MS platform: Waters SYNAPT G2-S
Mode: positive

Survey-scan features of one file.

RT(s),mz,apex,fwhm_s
833,194.949,2.5e2,31
833,127.458,2.4e2,23
833,323.832,2.4e2,39
833,404.779,1.9e2,55
833,278.879,1.6e2,28
837,234.863,1.3e3,44
837,247.893,1.2e3,36
837,276.885,9.0e2,28
837,219.898,8.6e2,51
837,303.884,7.5e2,44
837,392.811,6.1e2,43
837,240.391,6.0e2,43
837,217.860,6.0e2,36
837,309.180,4.7e2,36
837,100.933,4.7e2,55
837,277.889,4.2e2,24
837,187.405,3.9e2,36
837,205.417,3.3e2,24
837,210.408,3.1e2,28
837,369.834,3.1e2,35
837,347.815,3.1e2,63
837,142.931,2.9e2,39
837,293.856,2.9e2,55
837,104.958,2.7e2,24
837,232.867,2.5e2,28
837,231.889,2.4e2,32
837,183.917,2.2e2,39
837,295.870,2.2e2,44
837,115.941,2.0e2,31
841,411.756,1.2e3,44
841,275.889,1.1e3,55
841,348.887,6.9e2,36
841,290.860,5.4e2,28
841,325.058,5.3e2,23
841,409.759,4.5e2,20
841,255.944,3.8e2,39
841,291.866,3.4e2,31
841,217.896,3.4e2,28
841,453.785,3.2e2,24
841,335.861,3.1e2,64
841,157.898,2.7e2,55
841,221.911,1.8e2,36
841,339.895,1.8e2,31
841,132.904,1.5e2,44
846,166.934,7.2e2,67
846,168.918,5.3e2,55
846,193.938,4.5e2,39
846,129.983,2.4e2,28
846,216.873,2.3e2,28
849,367.827,8.4e2,55
849,183.924,4.3e2,32
849,425.782,3.7e2,35
849,407.821,3.1e2,31
849,252.901,2.1e2,28
854,191.932,1.1e3,28
854,402.809,4.1e2,44
854,367.893,3.1e2,55
854,124.977,3.1e2,52
854,159.967,2.5e2,39
854,207.986,2.0e2,40
854,248.886,1.9e2,23
857,234.944,5.2e2,40
857,325.869,4.8e2,55
857,271.908,4.0e2,32
857,337.861,3.5e2,55
857,329.846,3.1e2,32
857,407.785,1.7e2,28
860,211.932,3.6e2,59
860,223.960,3.0e2,20
860,136.923,2.4e2,28
860,184.943,1.7e2,20
865,138.986,4.9e2,36
865,189.945,3.4e2,55
865,210.928,3.3e2,59
865,209.873,1.7e2,28
868,387.837,3.4e2,28
868,228.893,2.2e2,39
877,437.809,2.2e2,55
